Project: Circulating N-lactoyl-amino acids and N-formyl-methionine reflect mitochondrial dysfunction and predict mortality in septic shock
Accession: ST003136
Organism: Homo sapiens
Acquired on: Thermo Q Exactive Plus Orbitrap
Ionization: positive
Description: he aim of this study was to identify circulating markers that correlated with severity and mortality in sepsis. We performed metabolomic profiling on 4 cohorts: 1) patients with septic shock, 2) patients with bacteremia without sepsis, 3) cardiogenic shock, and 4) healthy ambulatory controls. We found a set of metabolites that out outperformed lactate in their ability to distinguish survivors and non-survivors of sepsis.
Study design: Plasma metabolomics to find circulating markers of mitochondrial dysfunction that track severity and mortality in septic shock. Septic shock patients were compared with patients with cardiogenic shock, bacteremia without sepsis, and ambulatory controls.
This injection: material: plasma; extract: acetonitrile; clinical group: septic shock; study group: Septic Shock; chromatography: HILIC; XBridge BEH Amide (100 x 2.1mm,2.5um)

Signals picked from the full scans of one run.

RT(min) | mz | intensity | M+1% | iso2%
3.91 | 148.097 | 2.9e6 | - | -
3.91 | 430.317 | 2.6e6 | 23 | -
3.93 | 219.084 | 2.6e6 | 7 | -
3.97 | 100.076 | 5.6e6 | 5 | -
3.97 | 174.113 | 3.9e6 | 9 | -
4.00 | 158.027 | 6.0e6 | 6 | 5
4.02 | 118.123 | 1.8e6 | - | -
4.04 | 244.154 | 2.1e6 | 13 | -
4.06 | 205.097 | 5.7e7 | 12 | 1
4.06 | 188.071 | 3.6e7 | 12 | 1
4.06 | 227.079 | 6.6e6 | 12 | -
4.06 | 243.053 | 3.7e6 | 14 | 6
4.06 | 159.092 | 1.7e6 | - | -
4.06 | 249.061 | 1.6e6 | 11 | -
4.08 | 175.071 | 6.1e7 | 7 | 1
4.08 | 86.096 | 3.0e6 | - | -
4.10 | 118.065 | 3.7e6 | 10 | 8
4.11 | 166.086 | 5.6e8 | 10 | -
4.11 | 120.081 | 2.5e8 | 0 | -
4.11 | 259.050 | 2.5e8 | 8 | 5
4.11 | 121.084 | 2.1e7 | 3 | -
4.11 | 103.054 | 1.8e7 | 9 | -
4.11 | 281.031 | 1.6e7 | 8 | 4
4.11 | 539.074 | 9.5e6 | 22 | -
4.11 | 149.060 | 5.4e6 | 9 | -
4.11 | 131.049 | 5.2e6 | 10 | -
4.11 | 126.012 | 4.9e6 | 5 | -
4.11 | 297.005 | 2.9e6 | - | -
4.11 | 260.047 | 2.8e6 | - | -
4.11 | 317.103 | 2.4e6 | 11 | -
4.11 | 167.084 | 2.2e6 | - | -
4.11 | 91.054 | 1.6e6 | - | -
4.13 | 192.105 | 3.6e6 | 7 | 4
4.13 | 107.049 | 3.1e6 | 8 | -
4.13 | 175.079 | 2.4e6 | - | -
4.13 | 74.071 | 1.8e6 | - | -
4.15 | 235.173 | 4.2e7 | 12 | 1
4.15 | 209.092 | 1.8e7 | 11 | -
4.15 | 231.074 | 5.7e6 | 10 | -
4.15 | 192.065 | 3.5e6 | 14 | -
4.15 | 851.004 | 2.5e6 | 36 | 41
4.15 | 281.113 | 2.2e6 | - | -
4.15 | 118.086 | 1.9e6 | 10 | 92
4.15 | 303.095 | 1.7e6 | - | -
4.15 | 210.050 | 1.7e6 | 13 | -
4.17 | 232.154 | 1.4e7 | 12 | -
4.17 | 591.317 | 2.6e6 | 36 | -
4.19 | 268.090 | 1.8e6 | - | -
4.21 | 304.161 | 2.8e6 | 10 | -
4.23 | 402.233 | 1.9e6 | 18 | -
4.23 | 257.074 | 1.9e6 | 11 | -
4.25 | 132.102 | 3.1e8 | 0 | -
4.25 | 133.105 | 2.1e7 | 3 | -
4.25 | 87.100 | 4.7e6 | - | -
4.25 | 358.207 | 2.1e6 | 17 | -
4.27 | 908.956 | 3.5e7 | 28 | 5
4.27 | 942.940 | 5.8e6 | 29 | 5
4.27 | 290.135 | 2.7e6 | 12 | -
4.27 | 314.181 | 1.7e6 | 13 | -
4.29 | 794.888 | 8.9e7 | 20 | 3
4.29 | 86.096 | 6.9e7 | 4 | -
4.29 | 188.067 | 1.6e6 | - | -
4.31 | 777.861 | 3.3e7 | 18 | 3
4.31 | 835.914 | 4.2e6 | 24 | 2
4.31 | 86.427 | 1.8e6 | - | -
4.31 | 115.087 | 1.6e6 | 7 | -
4.35 | 481.132 | 2.3e7 | 21 | 7
4.35 | 241.070 | 1.2e7 | 20 | -
4.35 | 186.113 | 2.2e6 | 10 | -
4.35 | 253.128 | 2.1e6 | - | -
4.35 | 270.155 | 2.1e6 | - | -
4.35 | 191.114 | 1.9e6 | 6 | -
4.37 | 133.061 | 1.3e7 | 5 | -
4.37 | 202.119 | 1.1e7 | 8 | -
4.37 | 220.118 | 8.2e6 | 10 | -
4.37 | 172.097 | 3.3e6 | - | -
4.37 | 242.100 | 2.5e6 | 11 | -
4.39 | 246.109 | 5.5e7 | 10 | 1
4.39 | 114.055 | 4.5e6 | 5 | -
4.39 | 114.066 | 4.0e6 | - | -
4.39 | 209.102 | 3.2e6 | 9 | -
4.39 | 304.162 | 2.3e6 | 10 | -
4.39 | 231.084 | 2.0e6 | - | -
4.42 | 160.097 | 8.3e6 | 7 | -
4.42 | 268.090 | 3.1e6 | 10 | -
4.42 | 130.086 | 1.7e6 | 12 | -
4.42 | 291.191 | 1.7e6 | - | -
4.44 | 132.102 | 1.5e8 | 4 | -
4.44 | 86.096 | 7.2e7 | 6 | -
4.44 | 133.105 | 1.0e7 | - | -
4.44 | 199.064 | 3.1e6 | 7 | 3
4.44 | 221.045 | 2.0e6 | 6 | -
4.44 | 288.101 | 2.0e6 | 11 | -
4.44 | 799.843 | 1.6e6 | - | -
4.46 | 172.097 | 8.7e6 | 9 | -
4.46 | 104.107 | 6.8e6 | - | -
4.46 | 188.128 | 3.4e6 | 9 | -
4.46 | 158.081 | 1.7e6 | - | -
4.48 | 186.113 | 6.9e6 | 10 | -
4.48 | 348.104 | 3.1e6 | 12 | -
